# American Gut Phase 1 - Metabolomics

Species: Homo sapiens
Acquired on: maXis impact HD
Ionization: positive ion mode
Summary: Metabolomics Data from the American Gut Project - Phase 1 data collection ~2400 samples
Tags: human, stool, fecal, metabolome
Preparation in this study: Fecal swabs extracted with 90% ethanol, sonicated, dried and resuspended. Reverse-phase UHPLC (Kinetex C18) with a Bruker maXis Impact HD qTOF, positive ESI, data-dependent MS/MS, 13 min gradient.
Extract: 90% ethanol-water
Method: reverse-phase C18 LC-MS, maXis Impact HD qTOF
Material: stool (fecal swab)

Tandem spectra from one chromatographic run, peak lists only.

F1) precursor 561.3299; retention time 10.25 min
[175.1108,42], [205.1981,41], [251.0229,45], [282.2846,45], [327.9834,43], [396.2274,56], [404.9758,45], [417.3735,43], [473.2964,49], [491.5430,54], [515.3220,148], [521.2722,46], [522.5854,41], [558.3694,52], [558.4393,41], [559.2736,41], [559.3818,972], [559.5169,413], [561.3255,999]

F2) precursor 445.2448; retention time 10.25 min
[183.0628,33], [191.1029,55], [277.0995,43], [312.2961,51], [347.2538,43], [358.9924,45], [377.0988,37], [399.2269,84], [399.2554,63], [400.2204,49], [416.9488,33], [441.2878,39], [443.2224,61], [443.2961,178], [443.3369,276], [445.2408,999]

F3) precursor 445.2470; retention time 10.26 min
[111.1182,25], [117.0872,39], [175.0151,25], [244.8072,30], [280.0284,34], [282.9036,24], [299.1475,24], [341.1391,25], [341.1883,23], [349.1064,28], [354.6738,30], [366.1519,25], [375.9832,28], [399.2315,75], [400.2431,25], [404.9669,23], [434.2898,25], [440.6554,29], [443.3021,96], [443.3335,184], [445.2419,999]

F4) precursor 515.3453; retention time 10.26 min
[82.0624,352], [96.0144,470], [130.0837,294], [225.8745,338], [281.0972,294], [285.0086,294], [344.8225,250], [344.9879,279], [349.1333,455], [385.2530,352], [405.2231,264], [411.2803,352], [427.2263,294], [429.1903,323], [450.9866,235], [456.7557,470], [468.9881,367], [469.3098,587], [471.3206,235], [477.0121,323], [512.4930,264], [513.4156,999]

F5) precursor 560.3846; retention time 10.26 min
[165.1135,146], [222.9785,146], [226.1161,127], [282.2723,75], [292.1354,127], [358.1917,75], [437.2017,99], [457.2784,189], [457.3469,75], [515.3173,598], [517.1793,89], [517.9786,118], [518.9680,89], [521.4601,118], [521.7856,94], [536.9197,104], [538.3506,165], [557.3527,151], [557.5166,141], [558.4679,198], [560.3818,999]

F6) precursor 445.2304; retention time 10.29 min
[149.0302,170], [304.9746,97], [366.1445,102], [399.2308,539], [399.2649,176], [400.2358,131], [415.2216,91], [441.9624,136], [443.2524,170], [443.3410,999]

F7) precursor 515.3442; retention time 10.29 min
[84.0478,508], [98.9856,830], [129.0906,423], [175.0625,576], [177.9605,457], [211.0334,389], [228.2290,457], [256.2538,339], [265.1028,796], [324.9658,406], [347.0338,542], [358.1244,423], [370.2210,474], [466.8240,457], [469.2349,542], [499.4066,356], [512.3255,474], [512.5138,999], [513.0719,474], [513.3243,762], [513.4272,609], [513.5448,677]

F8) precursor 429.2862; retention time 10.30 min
[90.9751,113], [98.9845,98], [143.1076,96], [166.0974,69], [175.0772,42], [260.1638,59], [281.1360,57], [427.3032,999]

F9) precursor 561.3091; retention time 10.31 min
[106.9659,44], [203.0984,88], [224.9569,44], [299.1428,44], [304.7373,85], [313.1834,56], [394.1570,44], [457.2730,94], [468.2948,90], [469.3157,48], [469.4421,46], [498.3400,50], [515.3150,165], [516.3240,79], [529.4235,50], [547.3658,61], [558.3749,46], [559.2009,44], [559.3018,58], [559.3831,999], [559.4631,75], [559.5129,434]

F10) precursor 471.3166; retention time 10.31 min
[81.0700,767], [121.0998,464], [149.0609,720], [156.0470,767], [251.0284,604], [251.1869,627], [274.2586,464], [304.0179,604], [337.9868,372], [339.0084,488], [401.0109,697], [421.3604,929], [423.3354,441], [430.9821,395], [468.4031,999], [468.4359,511], [468.5276,581], [469.0461,395], [469.3108,720], [469.3478,906], [469.4100,441]

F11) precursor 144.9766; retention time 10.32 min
[121.9651,999], [131.9615,342]

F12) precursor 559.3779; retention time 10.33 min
[98.9773,54], [145.0811,45], [155.0327,61], [157.1197,47], [177.1197,74], [195.1377,63], [203.1354,63], [207.1386,61], [226.9483,58], [282.2744,45], [422.9662,58], [457.2870,52], [507.5211,43], [515.3115,121], [516.3201,72], [543.3984,43], [554.6190,49], [556.3931,52], [556.4271,67], [557.3004,50], [557.3700,81], [559.3817,999]

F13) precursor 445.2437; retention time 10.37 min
[215.1071,37], [226.1195,28], [243.9399,28], [284.8195,25], [336.9756,28], [397.2986,40], [399.2427,91], [400.2285,45], [417.2599,38], [443.1842,46], [443.2517,30], [443.2938,280], [443.3361,99], [445.2396,999]

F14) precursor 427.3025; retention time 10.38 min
[90.9780,160], [176.0872,57], [184.8963,57], [222.9796,37], [226.9456,33], [258.8837,35], [259.8831,31], [275.1360,53], [323.1095,37], [346.2323,48], [361.1161,31], [367.2245,44], [424.4863,66], [425.2036,53], [425.2814,57], [425.3246,37], [427.3023,999]

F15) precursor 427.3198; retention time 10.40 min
[90.9582,566], [165.0928,899], [179.1413,799], [203.0517,599], [256.2000,599], [269.0750,999], [415.8105,566]

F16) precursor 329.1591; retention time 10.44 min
[99.0439,72], [115.1569,120], [155.0709,69], [165.1089,56], [224.1566,72], [310.1894,45], [311.3146,104], [327.1703,43], [329.1575,999]

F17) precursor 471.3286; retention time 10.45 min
[133.1075,57], [172.9767,33], [254.8147,34], [255.0065,44], [301.1420,36], [301.1774,48], [338.1668,31], [386.9763,40], [415.2119,54], [427.2864,54], [431.3328,38], [451.7563,34], [468.3588,31], [468.4171,140], [468.4490,63], [468.5477,46], [469.1884,75], [469.4272,84], [471.3288,999]

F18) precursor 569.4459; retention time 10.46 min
[117.9571,91], [280.2527,101], [283.2679,121], [296.0854,85], [299.3091,101], [300.2844,78], [310.3164,150], [387.1846,95], [402.9574,78], [427.0039,95], [449.2688,82], [501.3499,85], [507.1725,85], [510.2288,78], [527.3616,114], [533.3264,78], [557.9352,114], [564.7804,85], [566.5685,170], [567.2444,104], [567.2845,78], [569.4509,999]

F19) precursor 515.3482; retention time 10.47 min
[101.0596,43], [140.8952,56], [225.0282,30], [243.0896,52], [256.2594,34], [274.2674,43], [343.2191,39], [411.2781,45], [451.5019,49], [469.3120,75], [470.3088,30], [471.2651,43], [472.9761,58], [512.4582,36], [513.3209,51], [513.3873,56], [515.3522,999]

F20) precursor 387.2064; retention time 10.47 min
[133.0835,291], [177.1137,392], [261.1287,253], [341.1903,278], [385.1967,228], [385.2619,999], [385.2982,948]

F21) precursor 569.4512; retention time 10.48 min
[81.0495,70], [97.0637,56], [123.1164,146], [132.0989,63], [145.1028,81], [153.0710,74], [215.1692,67], [242.2798,86], [281.3001,98], [282.2751,53], [283.2620,56], [311.3107,49], [319.0374,58], [368.3365,67], [401.0000,51], [466.5091,51], [499.8288,49], [537.5485,93], [566.5698,77], [567.2938,132], [567.3746,116], [569.4523,999]

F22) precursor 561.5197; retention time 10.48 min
[559.3743,107], [559.5184,999]

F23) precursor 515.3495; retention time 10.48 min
[96.0894,852], [101.0565,470], [106.9740,822], [128.0707,822], [179.0667,764], [234.9489,999], [256.2620,705], [294.0735,676], [329.1516,558], [350.0699,558], [420.0437,676], [463.4604,911], [471.3032,852], [484.7180,705], [486.4219,470], [513.3897,647], [513.4984,647]

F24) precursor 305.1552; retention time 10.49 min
[264.9963,44], [303.1368,151], [303.1742,55], [305.1564,999]

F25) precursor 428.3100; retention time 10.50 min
[90.9750,869], [167.0676,160], [235.0972,250], [267.1492,310], [278.1302,200], [311.2976,370], [314.3062,320], [370.2177,230], [384.2061,170], [384.2699,230], [392.1469,399], [425.9055,260], [426.1815,240], [426.3899,170], [428.3044,999]

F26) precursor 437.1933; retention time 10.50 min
[98.9817,999], [99.9869,64], [113.0581,122], [116.9942,164], [203.1317,74], [214.2545,74], [230.9490,84], [285.1868,93], [305.1286,74], [325.1586,61], [376.1969,106], [377.2315,61], [379.1668,74], [435.1888,77], [435.2198,106], [437.1965,559]

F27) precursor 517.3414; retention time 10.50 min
[149.0209,44], [197.9560,41], [469.3278,57], [479.3171,50], [515.3539,999], [517.3344,180]
